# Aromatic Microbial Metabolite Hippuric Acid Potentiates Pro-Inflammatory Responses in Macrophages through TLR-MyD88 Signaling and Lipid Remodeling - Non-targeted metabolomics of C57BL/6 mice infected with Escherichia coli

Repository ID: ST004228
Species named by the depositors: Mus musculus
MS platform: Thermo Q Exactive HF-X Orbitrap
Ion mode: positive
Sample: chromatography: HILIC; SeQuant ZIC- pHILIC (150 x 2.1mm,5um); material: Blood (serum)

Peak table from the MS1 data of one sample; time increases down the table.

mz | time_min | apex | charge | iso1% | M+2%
186.1857 | 19.29 | 1.1e5 | - | - | -
194.1180 | 19.31 | 1.3e6 | - | - | -
236.0744 | 19.31 | 4.3e5 | - | - | -
81.0701 | 19.31 | 4.0e5 | - | - | -
210.1858 | 19.31 | 3.2e5 | - | - | -
515.4137 | 19.31 | 2.8e5 | - | - | -
205.1592 | 19.31 | 2.6e5 | - | - | -
237.1966 | 19.31 | 2.6e5 | - | - | -
225.1853 | 19.31 | 2.2e5 | - | - | -
142.1230 | 19.31 | 2.0e5 | - | - | -
289.2530 | 19.31 | 2.0e5 | - | - | -
180.1024 | 19.31 | 2.0e5 | - | - | -
275.2374 | 19.31 | 1.4e5 | - | - | -
114.0892 | 19.31 | 1.2e5 | - | - | -
221.1905 | 19.31 | 1.1e5 | - | - | -
151.0870 | 19.31 | 1.1e5 | - | - | -
337.2602 | 19.33 | 1.0e6 | 1 | 22 | -
219.0479 | 19.33 | 4.2e5 | - | - | -
168.9465 | 19.33 | 1.3e5 | - | - | -
210.0800 | 19.33 | 1.2e5 | - | - | -
128.9538 | 19.35 | 1.2e6 | - | - | -
126.0277 | 19.35 | 1.7e5 | - | - | -
250.9883 | 19.35 | 1.7e5 | - | - | -
144.9278 | 19.36 | 1.8e5 | - | - | -
191.1112 | 19.36 | 1.5e5 | - | - | -
97.0763 | 19.36 | 1.5e5 | - | - | -
202.1442 | 19.36 | 1.1e5 | - | - | -
64.0161 | 19.40 | 7.9e5 | - | - | -
237.2329 | 19.40 | 1.7e5 | - | - | -
217.1075 | 19.44 | 4.5e6 | - | - | -
85.0511 | 19.44 | 3.8e5 | - | - | -
200.1074 | 19.44 | 2.8e5 | - | - | -
195.1134 | 19.44 | 1.8e5 | - | - | -
212.0908 | 19.46 | 2.2e5 | - | - | -
194.0850 | 19.50 | 4.5e6 | - | - | -
217.1075 | 19.50 | 4.5e6 | - | - | -
62.9820 | 19.52 | 2.3e5 | - | - | -
147.0557 | 19.54 | 5.4e5 | - | - | -
173.0813 | 19.56 | 1.2e6 | - | - | -
274.2745 | 19.59 | 1.5e5 | - | - | -
202.1806 | 19.65 | 1.5e6 | 1 | 12 | -
263.0819 | 19.65 | 6.6e5 | 1 | 15 | -
105.0426 | 19.67 | 1.4e5 | - | - | -
122.0815 | 19.73 | 3.3e6 | - | - | -
152.1285 | 19.75 | 3.8e6 | - | - | -
313.9837 | 19.75 | 1.2e5 | - | - | -
171.1132 | 19.77 | 3.8e6 | - | - | -
142.9485 | 19.77 | 1.2e5 | - | - | -
151.0969 | 19.84 | 3.1e6 | - | - | -
168.1235 | 19.84 | 2.2e6 | - | - | -
152.1285 | 19.86 | 4.0e6 | - | - | -
130.1594 | 19.90 | 1.3e6 | - | - | -
217.1076 | 19.92 | 4.5e6 | - | - | -
124.0972 | 19.94 | 3.1e6 | - | - | -
313.2853 | 19.99 | 2.2e5 | - | - | -
114.0940 | 19.99 | 1.3e5 | - | - | -
318.9392 | 19.99 | 1.2e5 | - | - | -
194.0851 | 20.01 | 3.2e6 | - | - | -
172.1336 | 20.01 | 2.6e6 | - | - | -
217.1076 | 20.07 | 4.2e6 | - | - | -
171.1133 | 20.11 | 3.2e6 | - | - | -
369.3521 | 20.19 | 1.4e5 | - | - | -
114.0941 | 20.20 | 1.5e5 | - | - | -
239.1395 | 20.22 | 4.9e6 | - | - | -
326.3786 | 20.22 | 1.3e6 | 1 | 21 | -
114.0893 | 20.24 | 1.4e5 | - | - | -
88.0760 | 20.36 | 5.4e6 | - | - | -
217.1076 | 20.45 | 4.6e6 | - | - | -
173.0813 | 20.45 | 1.3e6 | - | - | -
400.8879 | 20.45 | 2.0e5 | - | - | -
333.3349 | 20.47 | 1.2e5 | - | - | -
322.9105 | 20.53 | 1.2e5 | - | - | -
135.1045 | 20.55 | 1.4e5 | - | - | -
194.0851 | 20.57 | 2.0e6 | - | - | -
270.3159 | 20.57 | 2.0e5 | - | - | -
284.3316 | 20.57 | 1.2e5 | - | - | -
332.3316 | 20.61 | 3.9e5 | - | - | -
214.2533 | 20.61 | 1.2e5 | - | - | -
171.1132 | 20.70 | 2.9e6 | - | - | -
88.0759 | 20.85 | 5.3e6 | - | - | -
152.1284 | 20.85 | 3.8e6 | - | - | -
171.1131 | 20.95 | 2.9e6 | - | - | -
124.0971 | 20.99 | 3.0e6 | - | - | -
217.1075 | 21.01 | 4.3e6 | - | - | -
304.3002 | 21.01 | 2.6e5 | 1 | 24 | -
168.1235 | 21.14 | 4.3e6 | - | - | -
194.0851 | 21.18 | 1.9e6 | - | - | -
149.1176 | 21.20 | 1.8e6 | - | - | -
217.1076 | 21.22 | 4.3e6 | - | - | -
152.1285 | 21.22 | 3.9e6 | - | - | -
152.1285 | 21.35 | 3.9e6 | - | - | -
194.0850 | 21.35 | 1.9e6 | - | - | -
194.0850 | 21.46 | 2.0e6 | - | - | -
217.1075 | 21.48 | 4.2e6 | - | - | -
141.1138 | 21.52 | 2.9e6 | - | - | -
114.0943 | 21.58 | 1.4e5 | - | - | -
194.0850 | 21.60 | 2.1e6 | - | - | -
230.2483 | 21.67 | 1.1e5 | - | - | -
194.0851 | 21.69 | 2.1e6 | - | - | -
173.0813 | 21.69 | 1.3e6 | - | - | -
168.1235 | 21.71 | 5.1e6 | - | - | -
171.1132 | 21.77 | 4.6e6 | - | - | -
117.0702 | 21.77 | 1.9e5 | - | - | -
217.1076 | 21.81 | 4.5e6 | - | - | -
152.1285 | 21.88 | 4.1e6 | - | - | -
194.0851 | 21.96 | 2.5e6 | - | - | -
171.1132 | 22.05 | 4.8e6 | - | - | -
194.0850 | 22.05 | 2.8e6 | - | - | -
173.0813 | 22.07 | 1.3e6 | - | - | -
168.1235 | 22.11 | 4.9e6 | - | - | -
173.0813 | 22.15 | 1.2e6 | - | - | -
212.0907 | 22.17 | 1.5e5 | - | - | -
141.1138 | 22.28 | 4.2e6 | - | - | -
130.1594 | 22.28 | 3.4e6 | - | - | -
114.0937 | 22.38 | 2.1e5 | - | - | -
212.1014 | 22.42 | 1.3e5 | - | - | -
171.1132 | 22.47 | 5.3e6 | - | - | -
141.1138 | 22.47 | 4.5e6 | - | - | -
194.0850 | 22.53 | 3.0e6 | - | - | -
200.2377 | 22.61 | 1.5e5 | - | - | -
217.1075 | 22.64 | 4.5e6 | - | - | -
168.1235 | 22.66 | 5.1e6 | - | - | -
194.0850 | 22.66 | 3.0e6 | - | - | -
212.1009 | 22.66 | 1.1e5 | - | - | -
152.1285 | 22.70 | 3.9e6 | - | - | -
168.1235 | 22.72 | 5.2e6 | - | - | -
141.1138 | 22.72 | 4.7e6 | - | - | -
217.1075 | 22.74 | 4.3e6 | - | - | -
194.0850 | 22.76 | 3.1e6 | - | - | -
217.1076 | 22.91 | 4.9e6 | - | - | -
105.0702 | 23.01 | 2.0e5 | - | - | -
141.1138 | 23.04 | 4.7e6 | - | - | -
152.1285 | 23.04 | 4.2e6 | - | - | -
194.0851 | 23.04 | 3.8e6 | - | - | -
124.0972 | 23.04 | 3.1e6 | - | - | -
234.1341 | 23.04 | 2.7e6 | - | - | -
173.0813 | 23.04 | 1.5e6 | - | - | -
194.0850 | 23.12 | 3.6e6 | - | - | -
152.1285 | 23.20 | 3.6e6 | - | - | -
168.1235 | 23.23 | 5.3e6 | - | - | -
212.1011 | 23.23 | 1.4e5 | - | - | -
88.0759 | 23.25 | 4.9e6 | - | - | -
217.1075 | 23.25 | 4.7e6 | - | - | -
194.0850 | 23.29 | 4.0e6 | - | - | -
174.1605 | 23.29 | 2.1e5 | - | - | -
61.0400 | 23.40 | 2.1e6 | - | - | -
73.0650 | 23.40 | 1.5e6 | 1 | 5 | -
212.0898 | 23.50 | 1.8e5 | - | - | -
127.0757 | 23.52 | 4.0e5 | - | - | -
150.0918 | 23.52 | 1.1e5 | - | - | -
168.1235 | 23.54 | 5.3e6 | - | - | -
130.1594 | 23.54 | 5.0e6 | - | - | -
194.0851 | 23.54 | 4.2e6 | - | - | -
152.1285 | 23.56 | 3.8e6 | - | - | -
149.1176 | 23.56 | 1.9e6 | - | - | -
173.0813 | 23.58 | 1.4e6 | - | - | -
217.1076 | 23.61 | 4.7e6 | - | - | -
88.0759 | 23.63 | 4.9e6 | - | - | -
190.1078 | 23.69 | 2.2e6 | - | - | -
212.0908 | 23.71 | 1.6e5 | - | - | -
194.0850 | 23.79 | 4.4e6 | - | - | -
190.1078 | 23.82 | 2.4e6 | - | - | -
105.0702 | 23.82 | 2.1e5 | - | - | -
217.1075 | 23.84 | 4.6e6 | - | - | -
173.0812 | 23.84 | 1.3e6 | - | - | -
194.0850 | 23.86 | 4.7e6 | - | - | -
118.0865 | 23.86 | 2.2e6 | - | - | -
114.0942 | 23.86 | 1.6e5 | - | - | -
212.1013 | 23.88 | 1.5e5 | - | - | -
213.0952 | 23.92 | 1.1e5 | - | - | -
217.1076 | 23.94 | 4.8e6 | - | - | -
234.1341 | 23.94 | 2.6e6 | - | - | -
149.1176 | 23.94 | 2.0e6 | - | - | -
127.0756 | 23.94 | 3.3e5 | - | - | -
88.0759 | 23.99 | 5.1e6 | - | - | -
194.0850 | 23.99 | 4.4e6 | - | - | -
217.1075 | 24.01 | 4.8e6 | - | - | -
152.1285 | 24.01 | 4.1e6 | - | - | -
173.0813 | 24.01 | 1.4e6 | - | - | -
168.1235 | 24.05 | 5.3e6 | - | - | -
88.0760 | 24.07 | 5.2e6 | - | - | -
127.0756 | 24.13 | 3.6e5 | - | - | -
217.1076 | 24.15 | 4.9e6 | - | - | -
152.1285 | 24.15 | 4.3e6 | - | - | -
124.0972 | 24.15 | 2.8e6 | - | - | -
173.0813 | 24.15 | 1.3e6 | - | - | -
88.0760 | 24.17 | 4.9e6 | - | - | -
212.1014 | 24.18 | 1.7e5 | - | - | -
141.1138 | 24.22 | 5.1e6 | - | - | -
105.0701 | 24.22 | 1.9e5 | - | - | -
88.0759 | 24.24 | 5.4e6 | - | - | -
217.1076 | 24.26 | 4.9e6 | - | - | -
190.1078 | 24.26 | 2.7e6 | - | - | -
118.0866 | 24.26 | 2.6e6 | - | - | -
173.0813 | 24.26 | 1.4e6 | - | - | -
105.0701 | 24.35 | 1.9e5 | - | - | -
73.0650 | 24.37 | 1.5e6 | - | - | -
61.0399 | 24.39 | 2.1e6 | - | - | -
217.1075 | 24.43 | 4.9e6 | - | - | -
190.1077 | 24.43 | 2.8e6 | - | - | -
